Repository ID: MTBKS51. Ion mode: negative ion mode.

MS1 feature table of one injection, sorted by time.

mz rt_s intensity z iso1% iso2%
202.859 1001 1.2e1 - - -
518.955 1001 7.1e0 - - -
216.856 1002 1.8e1 - - -
807.605 1002 1.5e1 - - -
1001.274 1002 1.3e1 - - -
220.823 1002 1.1e1 - - -
1352.027 1002 6.1e0 - - -
902.686 1003 1.8e1 - - -
926.240 1003 1.6e1 - - -
806.627 1003 2.7e1 - - -
481.329 1003 1.7e1 - - -
627.450 1003 1.3e1 - - -
465.339 1004 3.2e1 - - -
684.514 1004 2.1e1 - - -
132.866 1004 1.1e1 - - -
759.621 1004 1.0e1 - - -
136.989 1004 8.1e0 - - -
527.452 1004 5.1e0 - - -
495.317 1004 2.6e1 - - -
709.558 1004 1.1e1 - - -
790.208 1004 6.1e0 - - -
118.931 1005 1.3e1 - - -
132.903 1005 6.9e0 - - -
234.821 1006 3.7e1 1 27 -
293.185 1006 2.5e1 - - -
691.540 1006 2.4e1 - - -
182.992 1006 2.1e1 - - -
114.935 1007 1.7e1 - - -
693.524 1007 1.9e1 - - -
102.934 1008 1.4e1 - - -
453.331 1009 1.2e1 - - -
685.506 1009 1.2e1 - - -
293.180 1009 2.9e1 - - -
671.519 1009 1.5e1 - - -
264.169 1009 1.0e1 - - -
160.930 1009 4.1e0 - - -
713.178 1010 2.5e1 - - -
220.823 1010 1.2e1 - - -
406.275 1010 2.5e1 - - -
806.630 1011 3.2e1 - - -
699.506 1011 2.1e1 - - -
125.931 1011 1.8e1 - - -
714.195 1011 1.7e1 - - -
277.137 1011 9.7e0 - - -
572.433 1011 4.2e1 - - -
764.589 1011 3.0e1 - - -
527.390 1011 2.5e1 - - -
717.569 1011 1.8e1 - - -
216.847 1011 1.8e1 - - -
573.445 1011 1.8e1 - - -
764.575 1012 3.3e1 1 73 -
263.171 1012 2.4e1 - - -
672.508 1012 9.1e0 - - -
1002.291 1012 7.6e0 - - -
265.137 1012 5.1e0 - - -
718.573 1012 1.5e1 1 47 -
727.495 1012 1.0e1 - - -
681.514 1013 2.6e1 - - -
693.545 1013 1.6e1 - - -
222.846 1013 1.4e1 - - -
150.889 1013 7.2e0 - - -
683.515 1013 3.5e1 - - -
263.165 1014 2.3e1 - - -
714.501 1014 1.6e1 - - -
118.932 1014 1.3e1 - - -
641.480 1014 9.1e0 - - -
160.930 1014 4.1e0 - - -
482.340 1014 1.7e1 - - -
926.251 1015 2.2e1 - - -
349.232 1015 9.1e0 - - -
183.859 1015 6.1e0 - - -
123.904 1015 6.1e0 - - -
697.514 1015 2.7e1 - - -
135.898 1015 2.1e1 - - -
667.527 1015 1.9e1 - - -
789.220 1015 1.7e1 - - -
902.662 1015 1.6e1 - - -
1133.822 1015 8.1e0 - - -
577.454 1016 2.0e1 - - -
692.538 1016 2.0e1 - - -
807.628 1016 1.8e1 - - -
645.532 1016 1.2e1 - - -
714.179 1016 1.1e1 - - -
132.989 1016 9.1e0 - - -
765.576 1017 2.4e1 - - -
925.232 1017 1.9e1 - - -
339.206 1017 1.5e1 - - -
113.928 1018 3.7e1 - - -
757.413 1018 3.1e1 - - -
837.514 1018 2.9e1 - - -
901.688 1018 1.8e1 - - -
143.072 1018 1.6e1 - - -
223.031 1018 7.1e0 - - -
485.284 1019 4.3e1 - - -
722.457 1019 4.1e1 - - -
835.513 1019 3.6e1 - - -
847.417 1019 2.8e1 - - -
715.386 1019 3.8e1 - - -
621.361 1019 3.5e1 - - -
764.386 1019 2.9e1 - - -
